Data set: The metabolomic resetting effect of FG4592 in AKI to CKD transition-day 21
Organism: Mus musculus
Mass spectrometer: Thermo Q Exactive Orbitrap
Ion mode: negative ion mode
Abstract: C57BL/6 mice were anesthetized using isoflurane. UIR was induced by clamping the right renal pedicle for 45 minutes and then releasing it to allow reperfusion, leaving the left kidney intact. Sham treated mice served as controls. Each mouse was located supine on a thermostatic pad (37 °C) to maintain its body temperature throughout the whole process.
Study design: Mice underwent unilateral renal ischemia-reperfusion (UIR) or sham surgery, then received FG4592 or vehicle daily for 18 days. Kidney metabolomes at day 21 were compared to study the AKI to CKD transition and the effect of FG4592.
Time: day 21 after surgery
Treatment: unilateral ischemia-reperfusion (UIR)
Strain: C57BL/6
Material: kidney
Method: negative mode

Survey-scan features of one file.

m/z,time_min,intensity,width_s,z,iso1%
173.957,5.17,7.5e4,16,-,-
150.041,5.18,3.5e4,28,-,-
117.018,5.18,2.0e5,2,-,-
232.924,5.18,3.5e4,16,-,-
334.863,5.20,1.2e5,15,-,-
365.136,5.20,1.7e5,4,1,21
87.007,5.22,4.2e5,7,-,-
151.025,5.22,2.9e5,15,-,-
146.960,5.22,1.3e5,14,-,-
442.075,5.22,2.3e4,9,-,-
122.023,5.23,4.5e5,108,-,-
118.050,5.23,1.8e5,6,-,-
154.946,5.23,1.4e5,10,-,-
164.057,5.23,7.9e4,36,-,-
220.065,5.23,6.3e4,10,-,-
338.856,5.23,6.1e4,14,-,-
118.898,5.23,2.8e4,7,-,-
226.891,5.24,1.5e5,13,-,-
336.860,5.24,1.4e5,16,-,-
153.041,5.24,5.2e4,4,-,-
262.065,5.24,4.7e4,3,-,-
308.070,5.24,3.8e4,3,-,-
134.046,5.25,4.2e5,7,-,-
87.007,5.25,4.0e5,6,-,-
116.034,5.25,1.9e5,5,1,6
125.046,5.25,7.3e4,4,-,-
264.817,5.25,3.3e4,11,-,-
88.987,5.25,2.9e4,5,-,-
94.924,5.25,2.6e4,7,-,-
222.897,5.26,4.5e5,13,1,4
324.799,5.26,9.3e4,7,-,-
322.802,5.26,5.3e4,8,-,-
224.056,5.26,4.9e4,4,-,-
328.793,5.26,3.8e4,7,-,-
283.069,5.27,5.5e5,6,1,12
116.070,5.27,3.5e5,45,-,-
260.822,5.27,1.0e5,10,-,-
444.974,5.27,8.1e4,6,-,-
92.926,5.27,3.7e4,7,-,-
218.963,5.27,3.6e4,13,-,-
262.820,5.27,1.0e5,10,-,-
446.970,5.27,8.8e4,7,1,17
237.092,5.27,3.6e4,2,-,-
360.072,5.29,1.1e5,3,-,-
326.796,5.29,8.0e4,7,-,-
118.050,5.30,1.8e5,4,-,-
122.897,5.30,1.2e5,6,-,-
163.896,5.30,6.7e4,13,-,-
162.900,5.30,2.6e4,4,-,-
118.898,5.30,2.4e4,8,-,-
143.053,5.30,2.6e4,5,-,-
251.079,5.31,1.2e5,3,1,15
269.078,5.32,3.5e4,2,-,-
141.922,5.32,2.4e4,6,-,-
134.894,5.33,4.8e5,3,-,-
137.023,5.33,2.3e5,6,-,-
134.046,5.33,4.6e5,6,-,-
147.044,5.33,1.1e5,2,-,-
585.617,5.33,2.4e4,2,-,-
274.094,5.33,2.0e5,45,-,-
335.066,5.34,3.8e4,3,-,-
87.007,5.34,4.4e5,4,-,-
357.090,5.34,3.5e5,6,1,12
188.092,5.34,1.6e5,5,-,-
164.063,5.35,4.5e4,5,-,-
297.120,5.36,5.7e4,5,-,-
140.070,5.37,3.8e4,4,-,-
124.039,5.38,3.0e5,47,-,-
266.090,5.38,4.0e4,6,-,-
105.043,5.38,2.5e4,14,-,-
383.115,5.38,1.3e5,3,1,17
129.018,5.39,1.5e5,24,-,-
571.132,5.39,8.2e4,4,1,25
289.051,5.39,4.4e4,6,-,-
303.084,5.39,2.8e4,9,-,-
263.023,5.40,3.4e4,6,-,-
341.085,5.41,1.4e5,6,-,-
252.088,5.41,8.5e4,4,-,-
293.055,5.41,6.0e4,6,-,-
320.074,5.41,4.8e4,3,-,-
231.044,5.41,2.5e4,2,-,-
112.984,5.41,4.8e5,18,-,-
137.023,5.41,2.4e5,4,-,-
193.061,5.41,9.5e4,6,-,-
131.070,5.41,8.1e4,289,-,-
251.104,5.41,4.0e4,4,-,-
209.045,5.41,2.5e4,7,-,-
131.034,5.42,2.0e5,18,-,-
360.072,5.42,6.9e4,5,-,-
161.081,5.42,4.3e4,12,-,-
227.997,5.42,3.1e4,4,-,-
100.932,5.42,2.6e4,7,-,-
234.080,5.42,2.4e4,5,-,-
269.015,5.43,4.4e4,10,-,-
312.003,5.43,4.1e4,10,-,-
338.038,5.43,3.6e4,5,-,-
147.044,5.44,3.0e5,8,-,-
115.919,5.44,2.7e5,6,-,-
210.931,5.44,8.3e4,8,-,-
220.007,5.44,4.9e4,6,-,-
